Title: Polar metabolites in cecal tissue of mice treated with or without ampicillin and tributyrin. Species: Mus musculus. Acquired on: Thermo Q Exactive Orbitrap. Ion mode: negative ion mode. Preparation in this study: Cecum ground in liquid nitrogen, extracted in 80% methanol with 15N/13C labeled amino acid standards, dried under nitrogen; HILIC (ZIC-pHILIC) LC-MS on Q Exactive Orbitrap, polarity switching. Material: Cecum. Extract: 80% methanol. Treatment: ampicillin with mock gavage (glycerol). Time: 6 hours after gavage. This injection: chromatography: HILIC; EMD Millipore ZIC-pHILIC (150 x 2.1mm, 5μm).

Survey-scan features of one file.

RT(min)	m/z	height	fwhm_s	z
3.22	76.012	3.3e5	44	-
3.22	56.996	4.9e4	58	-
3.25	77.013	1.1e5	44	-
3.25	753.564	6.5e4	113	-
3.25	788.582	4.7e4	64	-
3.28	60.977	1.4e5	20	-
3.28	61.008	9.3e4	9	-
3.28	725.536	1.1e5	77	-
3.31	61.008	1.3e5	9	-
3.31	114.936	8.3e4	16	-
3.32	736.492	8.0e4	75	-
3.34	125.036	2.2e5	31	-
3.35	701.535	1.3e5	75	-
3.35	763.512	1.1e5	69	-
3.35	771.518	4.6e4	57	-
3.37	91.030	4.1e5	22	-
3.37	72.993	1.9e5	13	-
3.37	121.030	1.5e5	18	-
3.37	116.025	6.1e4	31	-
3.37	104.026	6.0e4	15	-
3.37	151.063	4.5e4	15	-
3.38	739.512	1.3e5	73	-
3.38	698.486	7.0e4	113	-
3.38	756.555	5.8e4	113	-
3.38	794.570	5.4e4	80	-
3.40	61.008	1.5e5	9	-
3.40	187.007	7.4e4	16	-
3.40	153.019	6.7e4	18	-
3.40	137.083	5.1e4	73	-
3.41	773.533	1.2e5	115	-
3.41	853.580	1.1e5	109	-
3.41	775.547	1.1e5	75	-
3.43	60.977	1.5e5	7	-
3.43	72.994	5.1e4	9	-
3.44	866.556	9.8e4	106	-
3.44	770.514	6.4e4	64	-
3.47	555.273	4.7e5	31	1
3.47	868.572	1.2e5	78	1
3.47	816.540	9.3e4	115	-
3.47	822.577	7.7e4	110	-
3.47	840.540	6.8e4	66	-
3.49	61.008	1.3e5	9	-
3.50	845.576	1.7e5	111	-
3.50	727.552	1.0e5	80	-
3.52	256.101	5.8e4	18	-
3.53	621.401	2.6e5	33	-
3.53	471.333	8.7e4	31	-
3.53	721.504	8.2e4	62	-
3.53	867.558	5.7e4	55	-
3.55	60.978	1.5e5	7	-
3.55	211.084	5.7e4	62	-
3.56	698.514	1.7e5	77	-
3.56	872.599	5.8e4	51	1
3.59	843.560	1.9e5	71	-
3.59	622.405	1.0e5	38	-
3.59	509.289	9.8e4	31	-
3.59	817.544	5.1e4	71	-
3.61	72.993	1.5e5	16	-
3.61	60.977	1.4e5	7	-
3.61	61.009	1.0e5	9	-
3.61	166.081	6.1e4	77	-
3.62	792.543	1.4e5	113	1
3.62	702.542	4.5e4	80	-
3.64	202.054	2.7e5	18	-
3.64	269.045	2.6e5	33	-
3.64	199.043	1.6e5	18	-
3.64	114.936	6.1e4	16	-
3.64	260.107	4.4e4	13	-
3.65	507.273	1.2e5	27	1
3.65	715.512	9.4e4	75	-
3.65	712.492	4.9e4	73	-
3.67	60.978	1.4e5	7	-
3.68	483.273	1.2e5	31	-
3.68	466.308	1.0e5	110	-
3.71	61.009	1.3e5	13	-
3.71	270.049	5.1e4	27	-
3.71	100.041	4.7e4	31	-
3.71	847.591	1.9e5	115	-
3.71	495.279	6.4e4	31	-
3.74	82.030	4.8e5	20	1
3.74	130.041	4.8e5	7	-
3.74	118.041	4.7e5	7	-
3.74	131.036	4.3e5	7	-
3.74	68.014	4.1e5	20	-
3.74	134.036	4.0e5	20	-
3.74	163.063	3.4e5	7	-
3.74	157.052	3.4e5	7	-
3.74	66.010	3.4e5	7	-
3.74	147.068	3.3e5	11	-
3.74	136.052	3.3e5	20	-
3.74	148.052	3.3e5	7	-
3.74	159.067	3.2e5	11	-
3.74	124.052	2.9e5	9	-
3.74	186.078	2.8e5	7	-
3.74	171.068	2.8e5	13	-
3.74	105.046	2.8e5	15	-
3.74	122.036	2.8e5	9	-
3.74	150.067	2.7e5	9	-
3.74	123.056	2.7e5	20	-
3.74	95.025	2.5e5	22	-
3.74	108.057	2.5e5	9	-
3.74	96.057	2.3e5	16	-
3.74	81.046	2.3e5	9	-
3.74	138.067	2.3e5	16	-
3.74	146.072	2.1e5	7	-
3.74	173.083	2.0e5	9	-
3.74	134.072	2.0e5	18	-
3.74	108.020	1.9e5	18	-
3.74	90.010	1.9e5	7	-
3.74	172.063	1.8e5	7	-
3.74	69.009	1.7e5	22	-
3.74	144.057	1.7e5	11	-
3.74	198.079	1.6e5	7	-
3.74	86.025	1.6e5	161	-
3.74	149.047	1.5e5	18	-
3.74	177.078	1.5e5	7	-
3.74	175.063	1.4e5	13	-
3.74	213.089	1.4e5	7	-
3.74	116.025	1.4e5	7	-
3.74	161.083	1.3e5	9	-
3.74	67.030	1.3e5	7	-
3.74	98.036	1.3e5	18	-
3.74	93.010	1.2e5	7	-
3.74	135.068	1.2e5	11	-
3.74	104.026	1.2e5	15	-
3.74	94.041	1.1e5	7	-
3.74	162.067	1.1e5	11	-
3.74	189.078	1.1e5	7	-
3.74	158.047	1.1e5	9	-
3.74	160.063	1.0e5	7	-
3.74	225.089	1.0e5	7	-
3.74	174.078	9.9e4	9	-
3.74	94.005	9.9e4	15	-
3.74	135.031	9.7e4	13	-
3.74	190.073	9.5e4	9	-
3.74	137.036	9.4e4	38	-
3.74	162.079	9.4e4	9	-
3.74	184.063	9.3e4	9	-
3.74	117.021	9.2e4	5	-
3.74	185.083	8.8e4	7	-
3.74	212.094	8.6e4	7	-
3.74	119.061	8.5e4	7	-
3.74	202.073	8.4e4	9	-
3.74	199.074	8.2e4	5	-
3.74	164.083	8.2e4	7	-
3.74	200.094	8.0e4	7	-
3.74	135.056	7.8e4	7	-
3.74	140.047	7.5e4	18	-
3.74	210.079	7.3e4	7	-
3.74	191.094	7.1e4	7	-
3.74	173.047	7.0e4	11	-
3.74	146.036	7.0e4	20	-
3.74	160.052	6.8e4	7	-
3.74	148.063	6.5e4	9	-
3.74	166.062	6.4e4	9	-
3.74	158.072	6.4e4	9	-
3.74	164.047	6.3e4	20	-
3.74	188.094	6.3e4	7	-
3.74	211.074	6.2e4	5	-
3.74	183.067	6.2e4	16	-
3.74	79.030	6.2e4	20	-
3.74	150.031	6.2e4	22	-
3.74	84.020	6.1e4	22	-
3.74	152.046	6.1e4	7	-
3.74	94.030	6.0e4	16	-
3.74	80.025	5.9e4	18	-
3.74	89.015	5.9e4	11	-
3.74	123.068	5.9e4	11	-
3.74	119.025	5.8e4	22	-
3.74	139.051	5.7e4	24	-
3.74	156.057	4.9e4	11	-
3.74	216.089	4.8e4	7	-
3.74	151.063	4.8e4	9	-
3.74	93.046	4.7e4	7	-
3.74	137.047	4.6e4	7	-
3.74	203.094	4.5e4	7	-
3.74	228.089	4.4e4	5	-
3.77	121.030	1.2e5	16	-
3.77	60.931	4.7e4	13	-
3.80	129.092	1.6e5	18	-
3.86	111.009	5.7e4	22	-
3.86	723.982	6.1e4	35	2
3.89	122.036	1.4e5	7	-
3.92	165.019	7.3e4	84	-
3.92	538.321	9.0e4	33	1
3.95	129.092	1.4e5	26	-
3.98	363.018	4.3e5	26	-
3.98	60.977	1.4e5	28	-
3.98	121.030	1.0e5	7	-
3.98	221.082	7.3e4	20	-
3.99	871.575	5.3e4	15	1
4.01	172.991	4.0e5	15	1
4.01	68.996	3.4e5	13	-
4.01	253.108	1.2e5	18	1
4.05	869.556	1.3e5	31	-
4.07	96.009	1.4e5	40	-
4.07	187.098	1.1e5	17	-
4.07	314.034	1.1e5	15	-
4.07	364.022	9.3e4	24	-
4.07	93.010	8.6e4	15	-
